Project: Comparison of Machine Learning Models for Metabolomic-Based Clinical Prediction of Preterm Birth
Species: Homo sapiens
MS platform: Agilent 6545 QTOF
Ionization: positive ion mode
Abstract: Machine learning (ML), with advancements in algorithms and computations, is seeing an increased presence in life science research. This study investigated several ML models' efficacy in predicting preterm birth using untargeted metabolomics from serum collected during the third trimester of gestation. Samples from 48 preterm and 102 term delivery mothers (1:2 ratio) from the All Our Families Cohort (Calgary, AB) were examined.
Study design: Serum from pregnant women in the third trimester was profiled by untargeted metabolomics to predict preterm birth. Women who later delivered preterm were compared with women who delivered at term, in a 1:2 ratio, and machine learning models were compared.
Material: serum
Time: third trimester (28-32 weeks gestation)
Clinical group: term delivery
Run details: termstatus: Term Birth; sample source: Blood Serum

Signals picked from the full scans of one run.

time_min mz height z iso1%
1.04 216.098 4.0e2 - -
1.05 217.119 7.3e2 - -
1.05 232.117 4.7e2 - -
1.05 219.101 3.3e2 - -
1.06 226.068 3.3e2 - -
1.07 173.042 3.8e2 - -
1.07 127.047 1.8e3 - -
1.07 158.043 1.7e3 - -
1.07 140.032 1.1e3 - -
1.07 133.032 9.7e2 - -
1.08 176.093 4.6e2 - -
1.09 220.118 1.2e3 - -
1.10 174.112 9.6e2 - -
1.10 104.071 3.7e2 - -
1.10 180.101 3.5e2 - -
1.12 223.048 1.4e3 - -
1.12 172.956 8.8e2 - -
1.12 202.060 6.9e2 - -
1.12 96.044 5.9e2 - -
1.12 184.948 5.0e2 - -
1.12 98.984 1.2e3 - -
1.12 133.926 7.1e2 - -
1.12 224.936 4.6e2 - -
1.12 175.047 4.0e2 - -
1.13 100.076 5.1e2 - -
1.13 226.934 3.6e2 - -
1.13 182.951 1.3e3 - -
1.14 131.929 2.0e3 - -
1.14 143.031 9.0e2 - -
1.14 286.043 7.6e2 - -
1.14 260.028 5.0e2 - -
1.14 188.000 1.5e3 - -
1.14 90.091 5.2e2 - -
1.14 169.989 4.0e2 - -
1.15 229.066 1.6e3 - -
1.15 139.979 6.8e2 - -
1.15 166.978 4.4e2 - -
1.15 154.047 4.4e2 - -
1.15 146.973 3.9e2 - -
1.15 119.036 3.4e2 - -
1.15 81.009 1.3e3 - -
1.15 104.039 1.3e3 - -
1.15 166.084 1.1e3 - -
1.15 85.498 7.9e2 - -
1.15 176.550 7.7e2 - -
1.15 88.017 4.4e2 - -
1.16 215.070 1.4e3 - -
1.16 147.031 4.7e2 - -
1.17 94.504 1.6e3 - -
1.18 191.053 1.9e3 - -
1.18 86.517 1.6e3 - -
1.18 112.991 1.0e3 - -
1.18 157.083 8.9e2 - -
1.18 213.110 6.7e2 - -
1.18 66.004 1.9e3 - -
1.18 131.001 1.8e3 - -
1.18 120.014 7.5e2 - -
1.18 137.019 6.5e2 - -
1.18 136.048 5.5e2 - -
1.18 289.020 4.3e2 - -
1.18 163.018 3.4e2 - -
1.19 193.997 1.1e3 - -
1.19 161.029 4.8e2 - -
1.19 128.963 3.6e2 - -
1.19 191.972 1.0e3 - -
1.19 122.964 3.8e2 - -
1.19 244.994 3.6e2 - -
1.20 158.962 1.2e3 - -
1.20 205.047 7.2e2 - -
1.20 132.004 6.1e2 - -
1.20 178.010 4.3e2 - -
1.20 306.152 3.7e2 - -
1.20 943.988 3.6e2 - -
1.20 198.989 3.5e2 - -
1.20 251.043 6.1e2 - -
1.20 162.050 5.8e2 - -
1.20 90.507 3.4e2 - -
1.21 248.081 4.9e2 - -
1.21 186.074 1.2e3 - -
1.21 186.086 1.1e3 - -
1.21 313.080 1.1e3 - -
1.21 196.042 9.1e2 - -
1.21 219.084 8.9e2 - -
1.21 219.098 6.8e2 - -
1.22 199.117 1.6e3 - -
1.22 110.059 7.6e2 - -
1.22 391.076 6.8e2 - -
1.22 235.998 6.0e2 - -
1.22 146.118 5.9e2 - -
1.22 152.107 5.9e2 - -
1.22 203.139 5.8e2 - -
1.22 130.526 5.2e2 - -
1.23 184.096 1.4e3 - -
1.23 218.102 1.3e3 - -
1.23 125.071 1.1e3 - -
1.23 247.078 1.1e3 - -
1.23 159.063 1.1e3 - -
1.23 148.097 9.5e2 - -
1.23 128.070 9.1e2 - -
1.23 204.159 8.9e2 - -
1.23 152.032 8.4e2 - -
1.23 186.112 7.9e2 - -
1.23 143.032 7.8e2 - -
1.23 315.001 7.4e2 - -
1.23 154.085 6.1e2 - -
1.23 126.053 6.0e2 - -
1.23 267.058 5.3e2 - -
1.23 172.040 5.0e2 - -
1.23 147.076 4.9e2 - -
1.23 234.098 4.7e2 - -
1.23 213.000 4.5e2 - -
1.23 176.128 4.3e2 - -
1.23 157.097 3.5e2 - -
1.23 114.091 3.3e2 - -
1.23 339.138 3.1e2 - -
1.23 344.133 1.7e3 1 18
1.23 302.120 1.6e3 - -
1.23 439.328 1.4e3 1 25
1.23 299.029 1.4e3 - -
1.23 176.091 1.4e3 - -
1.23 138.091 1.3e3 - -
1.23 123.116 1.2e3 - -
1.23 104.053 1.2e3 - -
1.23 153.040 1.1e3 - -
1.23 204.063 1.1e3 - -
1.23 293.243 1.0e3 - -
1.23 160.107 9.7e2 - -
1.23 172.169 9.2e2 - -
1.23 134.116 9.2e2 - -
1.23 260.112 8.7e2 - -
1.23 84.044 8.4e2 - -
1.23 287.651 8.0e2 - -
1.23 198.148 7.8e2 - -
1.23 232.118 7.4e2 - -
1.23 215.140 7.1e2 - -
1.23 298.178 6.7e2 - -
1.23 258.132 6.7e2 - -
1.23 260.044 6.6e2 - -
1.23 213.036 6.5e2 - -
1.23 204.124 6.3e2 - -
1.23 230.139 6.2e2 - -
1.23 124.508 6.1e2 - -
1.23 351.276 6.1e2 - -
1.23 269.087 5.9e2 - -
1.23 326.122 5.7e2 - -
1.23 312.110 5.5e2 - -
1.23 311.195 5.5e2 - -
1.23 175.115 5.4e2 - -
1.23 116.106 5.1e2 - -
1.23 244.121 4.7e2 - -
1.23 234.133 4.7e2 - -
1.23 226.045 4.6e2 - -
1.23 287.195 4.6e2 - -
1.23 318.119 4.6e2 - -
1.23 303.031 4.4e2 - -
1.23 179.118 4.2e2 - -
1.23 259.128 4.2e2 - -
1.23 290.087 3.9e2 - -
1.23 135.027 3.9e2 - -
1.23 230.064 3.8e2 - -
1.23 227.175 3.7e2 - -
1.23 142.122 3.7e2 - -
1.23 211.068 3.5e2 - -
1.23 98.096 3.4e2 - -
1.23 325.081 3.4e2 - -
1.23 365.300 3.2e2 - -
1.23 166.107 3.2e2 - -
1.23 381.136 3.1e2 - -
1.24 241.154 2.0e3 - -
1.24 143.117 2.0e3 - -
1.24 200.164 1.9e3 - -
1.24 180.101 1.8e3 1 19
1.24 198.112 1.7e3 - -
1.24 217.101 1.6e3 - -
1.24 269.185 1.5e3 - -
1.24 215.052 1.5e3 - -
1.24 123.092 1.3e3 - -
1.24 172.133 1.3e3 - -
1.24 328.222 1.2e3 - -
1.24 174.992 1.1e3 - -
1.24 233.033 1.0e3 - -
1.24 152.070 8.9e2 - -
1.24 318.079 8.5e2 - -
1.24 191.021 8.2e2 - -
1.24 94.017 7.4e2 - -
1.24 210.111 7.1e2 - -
1.24 224.127 7.1e2 - -
1.24 184.057 7.1e2 - -
1.24 185.164 7.0e2 - -
1.24 365.140 6.7e2 - -
1.24 212.128 6.7e2 - -
1.24 326.243 6.5e2 - -
1.24 216.123 6.4e2 - -
1.24 225.159 6.3e2 - -
1.24 190.143 6.2e2 - -
1.24 119.036 6.1e2 - -
1.24 139.075 6.1e2 - -
1.24 226.107 5.9e2 - -
1.24 96.044 5.7e2 - -
1.24 307.186 5.7e2 - -
1.24 299.195 5.4e2 - -
1.24 164.107 5.3e2 - -
1.24 114.055 5.1e2 - -
1.24 232.189 4.7e2 - -
1.24 246.133 4.6e2 - -
1.24 140.143 4.5e2 - -
1.24 284.100 4.5e2 - -
1.24 114.531 4.3e2 - -
1.24 248.112 4.3e2 - -
1.24 103.054 4.3e2 - -
1.24 357.164 4.3e2 - -
1.24 172.096 4.2e2 - -
1.24 122.096 4.2e2 - -
1.24 268.960 4.1e2 - -
1.24 233.982 3.9e2 - -
1.24 277.059 3.7e2 - -
1.24 128.106 3.6e2 - -
1.24 254.101 3.5e2 - -
1.24 268.140 3.4e2 - -
1.24 232.153 3.4e2 - -
1.24 217.155 2.0e3 - -
1.24 316.136 1.9e3 - -
1.24 246.206 1.8e3 - -
1.24 215.016 1.5e3 - -
1.24 217.067 1.5e3 - -
1.24 98.059 1.2e3 - -
1.24 89.070 1.2e3 - -
1.24 149.080 1.0e3 - -
1.24 196.096 7.6e2 - -
1.24 225.123 7.6e2 - -
1.24 170.117 6.2e2 - -
1.24 234.169 6.0e2 - -
1.24 200.091 5.1e2 - -
1.24 290.195 4.2e2 - -
1.24 116.528 3.5e2 - -
1.24 115.075 3.3e2 - -
1.25 237.002 4.5e2 - -
1.25 134.034 3.9e2 - -
1.25 140.543 3.8e2 - -
1.25 110.975 3.6e2 - -
1.25 161.046 3.4e2 - -
1.25 305.120 6.3e2 - -
1.25 273.094 5.2e2 - -
1.25 100.075 5.1e2 - -
1.25 226.068 5.0e2 - -
1.25 242.100 4.7e2 - -
1.25 232.087 3.4e2 - -
1.25 327.189 3.3e2 - -
1.26 320.157 1.9e3 1 19
1.26 337.145 1.2e3 - -
1.26 215.089 6.6e2 - -
1.26 243.083 5.6e2 - -
1.26 176.030 5.1e2 - -
1.26 228.123 4.6e2 - -
1.26 411.182 4.4e2 - -
1.26 139.050 4.1e2 - -
1.26 127.072 3.8e2 - -
1.26 117.054 1.0e3 - -
1.27 212.089 2.0e3 - -
1.27 240.084 1.1e3 - -
1.27 233.099 1.1e3 - -
1.27 209.089 7.8e2 - -
1.27 275.110 7.0e2 - -
1.27 170.012 6.4e2 - -
1.27 239.020 3.2e2 - -
1.28 311.065 5.5e2 - -
1.28 333.046 4.7e2 - -
1.28 263.044 3.7e2 - -
1.28 214.068 1.5e3 - -
1.28 219.017 9.8e2 - -
1.28 167.079 8.5e2 - -
1.28 133.534 4.1e2 - -
1.28 247.107 3.9e2 - -
1.28 195.074 3.4e2 - -
1.29 289.089 1.6e3 - -
1.29 262.096 8.1e2 - -
1.29 210.073 3.2e2 - -
1.29 259.078 3.7e2 - -
1.30 314.120 6.1e2 - -
1.30 176.066 9.6e2 - -
1.30 289.020 4.1e2 - -
1.30 284.109 3.2e2 - -
1.31 354.143 3.2e2 - -
1.31 168.063 4.0e2 - -
1.32 153.065 1.3e3 - -
1.33 199.058 1.5e3 - -
1.33 201.073 9.0e2 - -
1.34 232.026 3.4e2 - -
1.35 215.069 6.3e2 - -
1.36 249.028 5.4e2 - -
1.37 162.998 3.5e2 - -
1.37 163.047 7.1e2 - -
1.39 337.041 8.7e2 - -
1.39 94.504 1.1e3 - -
1.39 145.034 4.0e2 - -
1.40 260.965 3.3e2 - -
1.41 235.048 4.5e2 - -
1.41 191.022 3.2e2 - -
1.41 81.009 4.6e2 - -
1.41 64.977 3.6e2 - -
1.42 149.019 1.4e3 - -
1.42 104.039 5.1e2 - -
1.42 139.979 3.9e2 - -
1.42 193.976 3.8e2 - -
1.44 85.498 5.9e2 - -
1.44 327.095 4.4e2 - -
1.44 131.929 4.6e2 - -
1.45 235.000 3.8e2 - -
1.46 244.994 1.3e3 - -
1.46 262.060 3.1e2 - -
1.46 87.064 3.2e2 - -
1.47 86.060 8.3e2 - -
1.48 88.932 1.0e3 - -
1.49 170.012 3.5e2 - -
1.49 185.984 3.3e2 - -
1.49 163.018 5.1e2 - -
1.50 182.985 1.7e3 - -
1.50 191.972 1.3e3 - -
1.50 213.110 6.2e2 - -
1.51 286.044 6.9e2 - -
1.51 134.118 5.3e2 - -
1.52 109.076 5.2e2 - -
1.52 98.059 4.6e2 - -
1.52 128.070 9.0e2 - -
1.52 204.123 3.8e2 - -
1.54 137.019 8.7e2 - -
1.55 97.969 9.9e2 - -
1.55 198.989 6.3e2 - -
1.55 142.976 4.4e2 - -
1.56 158.154 9.4e2 - -
1.56 943.988 4.1e2 - -
1.57 202.180 1.6e3 - -
1.57 198.149 6.0e2 - -
1.57 89.940 4.0e2 - -
1.57 81.010 3.4e2 - -
1.57 178.010 5.4e2 - -
1.58 162.036 7.0e2 - -
1.59 181.026 5.7e2 - -
1.61 105.934 3.8e2 - -
1.61 175.060 9.8e2 - -
1.61 237.035 5.6e2 - -
1.61 91.504 3.8e2 - -
1.62 203.138 7.8e2 - -
1.62 142.961 3.2e2 - -
1.63 149.019 1.2e3 - -
1.63 269.185 4.8e2 - -
1.63 116.012 3.4e2 - -
1.64 168.063 1.3e3 - -
1.64 293.146 7.1e2 - -
1.64 69.994 4.0e2 - -
1.65 131.929 3.4e2 - -
1.66 179.079 4.8e2 - -
1.67 88.076 6.3e2 - -
1.67 165.063 4.9e2 - -
1.67 115.961 3.5e2 - -
1.68 112.956 3.7e2 - -
1.68 130.966 4.4e2 - -
1.68 141.049 4.2e2 - -
1.70 168.123 4.7e2 - -
1.71 189.052 4.7e2 - -
1.71 67.996 3.3e2 - -
1.71 151.096 1.7e3 - -
1.71 95.026 1.3e3 - -
1.71 133.051 7.0e2 - -
1.72 87.924 4.5e2 - -
1.72 219.053 3.3e2 - -
1.73 106.004 3.2e2 - -
1.74 201.073 8.6e2 - -
1.74 418.192 4.3e2 - -
1.74 303.036 3.9e2 - -
1.75 115.075 4.3e2 - -
1.76 193.997 1.4e3 - -
1.76 124.990 1.2e3 - -
1.76 184.028 3.8e2 - -
1.76 97.991 3.7e2 - -
1.76 223.105 1.4e3 - -
1.76 181.989 3.6e2 - -
1.77 189.007 1.2e3 - -
1.77 153.066 8.3e2 - -
1.77 169.057 7.4e2 - -
1.77 107.966 3.6e2 - -
1.77 229.066 3.3e2 - -
1.77 69.495 3.2e2 - -
1.78 255.084 6.2e2 - -
1.79 196.094 1.4e3 - -
1.80 259.078 5.4e2 - -
1.82 139.963 4.2e2 - -
1.82 210.074 8.7e2 - -
1.83 125.068 6.7e2 - -
1.83 147.052 5.6e2 - -
1.84 235.034 1.7e3 - -
1.84 152.068 8.8e2 - -
1.84 90.091 6.8e2 - -
1.84 239.077 3.5e2 - -
1.85 187.057 1.0e3 - -
1.85 103.086 4.6e2 - -
1.86 157.047 7.4e2 - -
1.86 273.094 6.1e2 - -
1.87 321.141 3.9e2 - -
1.87 122.964 1.0e3 - -
